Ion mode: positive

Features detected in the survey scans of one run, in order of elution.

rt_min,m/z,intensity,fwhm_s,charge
15.12,563.548,9.1e0,11,-
15.13,154.973,1.8e1,6,-
15.13,178.994,1.5e1,3,-
15.13,546.495,1.4e1,7,-
15.13,102.506,1.1e1,5,-
15.13,181.997,6.1e0,6,-
15.13,116.974,5.7e0,5,-
15.14,138.982,3.6e1,10,-
15.14,141.956,3.0e1,5,-
15.14,137.971,1.7e1,4,-
15.14,111.782,8.1e0,5,-
15.14,111.595,6.1e0,5,-
15.15,592.584,1.7e1,3,-
15.15,632.606,1.5e1,8,-
15.15,547.505,1.0e1,4,-
15.15,102.011,6.1e0,7,-
15.15,456.480,5.1e0,4,-
15.15,117.964,2.7e1,18,-
15.15,538.544,2.6e1,5,-
15.15,550.548,2.0e1,3,-
15.15,167.993,1.5e1,3,-
15.15,630.608,8.1e0,5,-
15.15,161.978,4.1e0,3,-
15.16,313.916,2.2e1,4,-
15.16,562.539,1.8e1,6,-
15.16,102.130,1.7e1,18,-
15.16,112.969,1.5e1,4,-
15.16,124.963,1.2e1,3,-
15.17,313.276,2.8e1,2,-
15.17,381.216,1.0e1,4,-
15.18,453.790,3.3e1,5,-
15.18,180.970,6.1e0,6,-
15.19,114.018,3.0e1,22,-
15.19,158.966,1.7e1,7,-
15.19,287.909,1.2e1,8,-
15.19,136.026,1.1e1,5,-
15.19,558.508,9.1e0,4,-
15.20,484.485,1.3e1,8,-
15.20,391.837,6.1e0,3,-
15.20,564.563,2.0e1,3,-
15.20,634.627,2.0e1,11,-
15.20,302.901,1.7e1,5,-
15.20,157.086,1.2e1,5,-
15.20,495.808,8.8e0,5,-
15.21,140.959,2.4e1,5,-
15.21,660.645,1.7e1,4,-
15.21,102.511,1.1e1,9,-
15.21,659.636,4.6e0,4,-
15.21,626.655,4.3e0,4,-
15.22,101.012,3.9e1,19,-
15.22,607.613,1.3e1,6,-
15.22,109.519,1.0e1,7,-
15.22,102.089,8.7e0,7,-
15.22,702.682,8.6e0,5,-
15.23,241.889,3.0e1,11,-
15.23,507.272,2.8e1,5,-
15.23,574.529,1.6e1,4,-
15.23,662.663,1.2e1,6,-
15.23,573.525,8.1e0,4,-
15.24,453.781,3.4e1,3,-
15.24,286.907,2.6e1,9,-
15.24,494.808,2.3e1,6,-
15.24,510.507,2.3e1,9,-
15.24,606.600,1.9e1,4,-
15.24,207.021,1.4e1,4,-
15.26,538.526,2.6e1,4,-
15.26,182.190,9.1e0,3,-
15.26,515.377,7.8e0,5,-
15.26,537.520,1.8e1,9,-
15.27,137.971,2.0e1,6,-
15.27,523.496,1.9e1,5,-
15.27,561.527,1.1e1,5,-
15.27,690.687,1.1e1,8,-
15.28,574.537,1.8e1,5,-
15.28,113.519,1.5e1,5,-
15.28,124.965,1.1e1,15,-
15.28,716.229,9.1e0,3,-
15.28,301.154,9.1e0,6,-
15.29,622.644,2.3e1,4,-
15.29,498.513,1.3e1,6,-
15.29,558.491,1.0e1,7,-
15.29,114.516,6.1e0,3,-
15.30,497.499,1.0e1,4,-
15.30,304.892,8.1e0,5,-
15.30,449.264,6.1e0,4,-
15.31,241.894,2.6e1,5,-
15.31,624.645,1.8e1,6,-
15.31,113.971,1.8e1,4,-
15.31,506.477,1.7e1,5,-
15.31,110.521,7.1e0,7,-
15.31,634.640,2.6e1,7,-
15.31,588.561,1.9e1,9,-
15.31,178.996,1.5e1,4,-
15.31,109.525,1.0e1,5,-
15.31,102.507,9.1e0,5,-
15.31,686.664,8.1e0,4,-
15.31,444.458,8.1e0,4,-
15.32,552.551,3.5e1,5,-
15.32,313.279,2.9e1,6,-
15.32,562.543,2.4e1,5,-
15.33,338.348,2.8e1,8,-
15.33,676.664,2.1e1,4,-
15.33,300.896,9.1e0,4,-
15.34,540.556,2.5e1,4,-
15.34,112.092,1.3e1,3,-
15.34,149.027,1.2e1,11,-
15.34,547.494,1.0e1,4,-
15.34,454.457,9.2e0,4,-
15.35,101.013,3.5e1,10,-
15.35,558.511,1.8e1,6,-
15.35,112.973,1.1e1,10,-
15.35,187.986,9.1e0,3,-
15.35,928.266,7.1e0,7,-
15.36,620.619,2.8e1,10,-
15.36,286.911,2.8e1,12,-
15.36,102.126,2.1e1,6,-
15.36,484.481,1.5e1,5,-
15.37,592.584,3.0e1,9,-
15.37,496.481,2.3e1,5,-
15.37,642.611,1.6e1,4,-
15.37,549.519,1.4e1,4,-
15.37,578.570,3.0e1,11,-
15.37,538.542,2.8e1,5,-
15.37,576.557,2.6e1,4,-
15.37,508.491,2.4e1,4,-
15.37,313.279,2.3e1,5,-
15.37,507.476,7.1e0,3,-
15.37,301.145,6.1e0,5,-
15.38,616.579,1.9e1,6,-
15.38,137.966,1.7e1,11,-
15.38,546.507,1.6e1,5,-
15.39,241.889,2.5e1,6,-
15.39,539.539,1.5e1,4,-
15.39,304.897,1.0e1,5,-
15.39,614.516,9.3e0,4,-
15.40,256.918,2.1e1,10,-
15.40,572.533,1.5e1,5,-
15.40,511.517,1.3e1,7,-
15.40,112.117,1.2e1,7,-
15.41,634.630,2.9e1,4,-
15.41,608.615,2.3e1,7,-
15.41,302.908,1.8e1,3,-
15.41,103.955,1.8e1,12,-
15.41,561.532,1.3e1,9,-
15.41,113.521,1.3e1,7,-
15.41,623.627,1.2e1,6,-
15.41,494.493,1.2e1,4,-
15.41,701.674,1.1e1,2,-
15.41,703.654,7.1e0,3,-
15.42,538.529,3.2e1,4,-
15.42,551.538,2.0e1,8,-
15.42,497.500,1.3e1,4,-
15.42,110.527,7.4e0,4,-
15.42,138.980,3.6e1,15,-
15.42,582.592,1.8e1,4,-
15.42,646.628,1.6e1,4,-
15.42,100.967,1.4e1,4,-
15.42,102.512,1.1e1,4,-
15.42,114.521,5.1e0,5,-
15.43,136.023,1.3e1,3,-
15.44,158.969,2.0e1,3,-
15.45,140.966,2.2e1,4,-
15.45,117.961,1.7e1,8,-
15.45,579.563,1.4e1,4,-
15.46,506.475,1.4e1,4,-
15.46,167.990,1.1e1,4,-
15.46,247.872,1.0e1,3,-
15.46,583.592,1.0e1,4,-
15.46,109.523,7.1e0,6,-
15.47,662.650,1.8e1,3,-
15.47,570.592,1.6e1,9,-
15.47,928.254,1.4e1,3,-
15.47,246.883,1.2e1,3,-
15.47,111.907,7.9e0,4,-
15.47,622.637,2.5e1,7,-
15.47,560.515,2.0e1,4,-
15.47,109.520,1.7e1,5,-
15.47,525.532,1.5e1,5,-
15.47,113.966,1.5e1,4,-
15.47,188.977,9.5e0,6,-
15.47,128.959,8.1e0,2,-
15.47,126.964,7.1e0,4,-
15.48,550.533,3.5e1,7,-
15.48,582.614,2.8e1,4,-
15.48,110.017,2.5e1,5,-
15.48,500.522,8.1e0,7,-
15.48,304.886,8.1e0,5,-
15.49,584.621,1.4e1,4,-
15.50,548.512,3.2e1,4,-
15.50,554.564,2.9e1,9,-
15.50,547.519,1.2e1,3,-
15.50,111.283,9.1e0,4,-
15.51,592.584,3.4e1,3,-
15.51,554.576,2.3e1,6,-
15.51,609.616,1.8e1,7,-
15.51,927.240,1.5e1,5,-
15.51,688.694,1.3e1,6,-
15.51,128.954,9.1e0,3,-
15.51,515.528,5.1e0,8,-
15.52,580.581,3.0e1,3,-
